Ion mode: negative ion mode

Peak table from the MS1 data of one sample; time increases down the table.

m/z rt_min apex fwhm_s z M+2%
179.841 11.19 6.1e0 4 - -
182.861 11.19 5.1e0 4 - -
200.866 11.20 6.1e0 4 - -
141.871 11.21 1.4e1 2 - -
168.836 11.22 1.3e1 7 - -
177.865 11.22 8.1e0 2 - -
134.994 11.22 6.6e0 5 - -
406.263 11.22 4.1e0 4 - -
127.872 11.23 2.5e1 3 - -
178.977 11.23 8.1e0 10 - -
134.991 11.24 1.3e1 4 - -
125.874 11.25 3.1e1 10 - -
117.931 11.25 2.5e1 7 - -
195.813 11.25 2.3e1 5 - -
183.020 11.25 9.1e0 8 - -
173.873 11.26 1.5e1 7 - -
103.922 11.26 1.0e1 5 - -
112.984 11.26 7.1e0 3 - -
379.226 11.27 7.1e0 5 - -
190.936 11.27 5.1e0 5 - -
198.867 11.28 9.1e0 4 - -
195.817 11.29 2.9e1 5 - -
199.810 11.29 2.1e1 4 - -
117.929 11.30 2.9e1 9 - -
123.903 11.31 6.7e0 6 - -
102.948 11.31 1.6e1 6 - -
159.873 11.31 1.0e1 3 - -
181.850 11.31 3.0e0 3 - -
265.157 11.32 4.0e1 5 - -
405.280 11.32 2.0e1 3 - -
162.842 11.33 2.9e1 15 - -
137.009 11.33 2.8e1 10 - -
153.874 11.33 1.3e1 5 - -
163.866 11.33 9.1e0 5 - -
122.893 11.33 7.0e0 5 - -
128.935 11.33 4.1e0 4 - -
199.805 11.34 1.8e1 4 - -
118.995 11.35 8.1e0 6 - -
134.899 11.36 3.0e1 7 - -
125.927 11.36 1.9e1 6 - -
172.831 11.36 1.7e1 3 - -
114.934 11.36 1.3e1 13 - -
174.829 11.37 9.1e0 7 - -
151.872 11.37 6.1e0 6 - -
137.012 11.38 3.0e1 9 - -
153.881 11.38 9.1e0 6 - -
129.870 11.38 7.1e0 6 - -
102.952 11.39 1.7e1 3 - -
103.925 11.39 9.1e0 4 - -
298.158 11.39 4.1e0 3 - -
199.812 11.40 2.7e1 5 - -
405.273 11.40 1.7e1 3 - -
143.871 11.40 1.0e1 4 - -
205.839 11.40 7.6e0 3 - -
135.899 11.40 7.1e0 4 - -
145.931 11.41 6.1e0 5 - -
125.877 11.42 2.8e1 9 - -
297.154 11.42 2.1e1 8 - -
100.936 11.42 2.2e1 5 - -
143.991 11.42 6.6e0 9 - -
169.900 11.43 6.1e0 5 - -
118.992 11.43 5.8e0 6 - -
201.810 11.44 4.1e0 5 - -
505.258 11.46 6.2e0 5 - -
127.874 11.47 2.7e1 10 - -
172.842 11.47 2.4e1 5 - -
187.977 11.47 7.1e0 4 - -
118.912 11.47 5.1e0 6 - -
177.841 11.49 3.0e0 5 - -
134.896 11.51 2.7e1 11 - -
206.977 11.51 1.4e1 12 - -
101.932 11.51 1.0e1 5 - -
118.996 11.51 6.1e0 3 - -
218.866 11.52 4.1e0 4 - -
160.845 11.53 3.4e1 9 - -
117.930 11.53 2.9e1 18 - -
182.860 11.53 4.1e0 3 - -
102.951 11.54 2.0e1 16 - -
197.859 11.55 6.0e0 3 - -
159.871 11.56 1.0e1 5 - -
266.159 11.56 6.8e0 5 - -
125.928 11.57 1.1e1 6 - -
125.933 11.58 1.7e1 8 - -
118.993 11.58 7.1e0 3 - -
188.863 11.58 5.1e0 4 - -
162.844 11.59 1.9e1 7 - -
311.175 11.59 8.1e0 6 - -
197.813 11.59 3.4e1 34 - -
297.158 11.59 2.6e1 12 - -
199.806 11.59 1.5e1 8 - -
339.202 11.59 1.2e1 5 - -
103.920 11.60 9.1e0 5 - -
217.862 11.61 9.1e0 4 - -
134.897 11.62 2.5e1 4 - -
125.877 11.62 2.2e1 4 - -
125.874 11.64 3.4e1 21 - -
168.841 11.64 1.9e1 15 - -
183.018 11.64 1.4e1 7 - -
170.837 11.64 2.4e1 11 - -
151.884 11.64 8.1e0 6 - -
